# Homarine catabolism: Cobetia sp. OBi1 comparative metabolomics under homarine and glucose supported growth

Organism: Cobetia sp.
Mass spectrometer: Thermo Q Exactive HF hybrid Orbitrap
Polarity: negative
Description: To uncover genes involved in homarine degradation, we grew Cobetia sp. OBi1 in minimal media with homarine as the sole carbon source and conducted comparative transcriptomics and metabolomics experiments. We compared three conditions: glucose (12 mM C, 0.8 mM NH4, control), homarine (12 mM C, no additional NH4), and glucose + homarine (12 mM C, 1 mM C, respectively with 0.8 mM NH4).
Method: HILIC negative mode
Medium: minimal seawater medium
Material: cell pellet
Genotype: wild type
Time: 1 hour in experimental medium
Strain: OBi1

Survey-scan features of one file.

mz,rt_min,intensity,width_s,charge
69.008,1.59,6.7e4,11,-
108.019,1.59,6.2e4,13,-
169.123,1.59,4.6e4,8,-
162.078,1.59,3.9e4,14,-
104.024,1.59,3.8e4,9,-
659.465,1.59,3.2e4,16,-
173.118,1.61,3.0e5,6,-
227.057,1.61,4.0e4,18,-
110.024,1.61,3.3e4,44,-
155.107,1.62,5.0e4,6,-
145.051,1.64,1.8e5,18,-
66.008,1.64,1.4e5,7,-
93.008,1.64,8.4e4,13,-
90.009,1.64,7.4e4,12,-
134.071,1.64,6.6e4,15,-
135.067,1.64,4.8e4,14,-
211.133,1.64,4.5e4,14,-
198.078,1.64,4.5e4,16,-
177.091,1.64,4.4e4,6,-
412.231,1.64,4.3e4,5,-
161.082,1.64,4.0e4,10,-
201.113,1.66,6.6e4,8,-
221.082,1.66,4.3e4,7,-
159.102,1.68,1.1e5,6,-
183.004,1.68,9.9e4,8,-
95.984,1.68,3.4e4,11,-
94.962,1.68,3.4e4,30,-
120.056,1.69,2.2e5,18,-
130.040,1.69,1.5e5,18,-
147.067,1.69,1.1e5,15,-
159.067,1.69,1.1e5,16,-
175.062,1.69,9.3e4,14,-
144.056,1.69,7.2e4,7,-
146.071,1.69,7.1e4,15,-
195.905,1.69,5.6e4,23,-
187.062,1.69,4.3e4,9,-
199.133,1.69,3.7e4,21,-
123.067,1.69,3.6e4,12,-
107.037,1.69,3.3e4,12,-
61.004,1.71,3.2e4,11,-
93.000,1.71,3.2e4,14,-
112.003,1.71,3.1e4,15,-
185.118,1.73,5.8e4,13,-
141.091,1.73,3.7e4,6,-
123.901,1.75,1.2e5,117,-
180.046,1.75,7.6e4,7,-
227.128,1.75,5.6e4,10,-
162.066,1.75,4.4e4,15,-
258.171,1.77,4.1e4,6,-
693.478,1.77,3.6e4,15,-
94.037,1.77,3.0e4,32,-
227.107,1.78,1.5e5,13,-
201.149,1.78,3.2e4,6,-
242.176,1.80,2.5e5,6,1
145.086,1.82,1.3e5,7,-
228.111,1.82,4.6e4,9,-
242.052,1.82,3.8e4,33,-
116.933,1.83,2.5e5,40,-
170.027,1.85,3.0e4,19,-
112.984,1.87,2.8e5,7,-
185.027,1.87,6.7e4,8,-
160.911,1.87,4.7e4,16,-
152.034,1.87,3.4e4,21,-
381.089,1.89,9.1e4,8,-
61.027,1.89,5.7e4,6,-
171.102,1.90,1.2e5,20,-
383.096,1.90,1.1e5,6,-
179.034,1.90,1.0e5,6,-
127.075,1.90,3.5e4,23,-
101.034,1.90,3.1e4,41,-
88.987,1.90,3.0e4,13,-
146.097,1.92,3.9e4,35,-
228.160,1.92,3.8e4,5,-
155.070,1.92,3.7e4,26,-
109.941,1.92,3.5e4,40,-
163.039,1.94,1.4e5,7,-
158.911,1.94,5.9e4,15,-
101.023,1.95,1.1e5,64,-
61.998,1.95,9.5e4,28,-
300.171,1.95,3.1e4,9,-
206.046,1.95,3.1e4,12,-
199.007,1.97,8.2e4,7,-
61.005,1.97,5.1e4,12,-
136.051,1.99,1.6e5,8,-
129.055,1.99,1.6e5,14,-
154.086,1.99,1.2e5,128,-
149.060,1.99,1.1e5,7,-
137.023,1.99,6.2e4,8,-
199.097,1.99,4.7e4,14,-
133.059,1.99,4.6e4,7,-
152.046,1.99,3.5e4,23,-
183.102,2.01,1.4e5,9,-
296.142,2.01,4.9e4,14,-
117.091,2.01,4.7e4,71,-
123.008,2.01,3.7e4,50,-
269.249,2.01,3.6e4,26,-
141.091,2.01,3.1e4,11,-
108.019,2.03,1.2e5,8,-
159.102,2.03,9.8e4,8,-
162.078,2.03,6.3e4,9,-
133.040,2.03,4.5e4,7,-
173.046,2.03,4.1e4,32,-
135.030,2.03,3.9e4,9,-
191.093,2.03,3.6e4,9,-
170.082,2.03,3.2e4,23,-
210.932,2.03,3.1e4,9,-
68.013,2.04,3.0e5,6,-
121.051,2.04,2.9e5,6,-
136.051,2.04,2.7e5,4,-
110.035,2.04,2.6e5,6,-
133.051,2.04,2.6e5,6,-
82.029,2.04,2.4e5,7,-
105.045,2.04,2.3e5,10,-
111.055,2.04,2.3e5,6,-
130.040,2.04,2.3e5,10,-
163.062,2.04,2.3e5,9,-
148.051,2.04,2.1e5,6,-
171.011,2.04,2.1e5,6,-
95.024,2.04,2.1e5,6,-
147.067,2.04,2.0e5,6,-
66.009,2.04,1.9e5,6,-
99.019,2.04,1.9e5,7,-
124.051,2.04,1.9e5,6,-
131.035,2.04,1.9e5,4,-
122.035,2.04,1.9e5,6,-
118.040,2.04,1.9e5,11,-
150.066,2.04,1.8e5,6,-
186.078,2.04,1.6e5,9,-
157.051,2.04,1.6e5,11,-
159.067,2.04,1.6e5,10,-
107.024,2.04,1.5e5,5,-
97.040,2.04,1.5e5,7,-
171.067,2.04,1.5e5,10,-
138.066,2.04,1.4e5,6,-
108.056,2.04,1.3e5,4,-
69.008,2.04,1.2e5,10,-
177.077,2.04,1.2e5,6,-
134.071,2.04,1.2e5,5,-
90.009,2.04,1.1e5,13,-
175.062,2.04,1.0e5,11,-
172.062,2.04,1.0e5,5,-
76.003,2.04,1.0e5,11,-
65.997,2.04,1.0e5,9,-
121.040,2.04,9.6e4,11,-
149.046,2.04,9.1e4,10,-
116.024,2.04,9.1e4,10,-
93.008,2.04,8.9e4,11,-
144.056,2.04,8.7e4,6,-
84.019,2.04,8.2e4,11,-
135.067,2.04,8.0e4,6,-
160.062,2.04,7.3e4,9,-
161.082,2.04,7.2e4,9,-
98.035,2.04,6.8e4,10,-
148.070,2.04,6.2e4,11,-
184.062,2.04,6.2e4,15,-
202.073,2.04,5.9e4,7,-
190.073,2.04,5.7e4,13,-
135.055,2.04,5.5e4,8,-
200.094,2.04,5.4e4,6,-
119.060,2.04,5.3e4,13,-
158.046,2.04,5.2e4,6,-
216.089,2.04,5.1e4,9,-
225.089,2.04,4.9e4,8,-
146.035,2.04,4.9e4,8,-
201.078,2.04,4.8e4,5,-
203.093,2.04,4.8e4,13,-
187.062,2.04,4.7e4,17,-
140.046,2.04,4.4e4,13,-
148.062,2.04,4.1e4,6,-
127.050,2.04,4.1e4,16,-
79.029,2.04,4.1e4,7,-
123.019,2.04,3.9e4,10,-
85.040,2.04,3.9e4,19,-
146.046,2.04,3.5e4,6,-
61.001,2.06,2.8e5,6,-
158.016,2.08,3.3e4,31,-
131.070,2.09,2.8e5,7,-
157.086,2.11,1.0e5,23,-
149.076,2.11,6.9e4,12,-
212.130,2.13,4.9e4,4,-
173.118,2.15,9.0e4,9,-
173.081,2.17,1.3e5,6,-
159.029,2.17,1.2e5,5,-
123.901,2.18,1.6e5,9,-
169.086,2.20,7.1e4,7,-
151.039,2.20,5.8e4,13,-
140.071,2.20,4.6e4,10,-
137.060,2.20,4.0e4,9,-
115.039,2.22,2.3e5,6,-
359.099,2.22,6.2e4,5,-
185.082,2.22,5.9e4,7,-
212.133,2.22,4.4e4,9,-
61.009,2.22,3.4e4,30,-
132.867,2.23,6.2e4,31,-
132.928,2.23,5.3e4,8,-
229.050,2.23,4.1e4,4,-
111.055,2.25,2.7e5,4,-
121.051,2.25,2.7e5,4,-
123.055,2.25,2.7e5,7,-
130.040,2.25,2.7e5,7,-
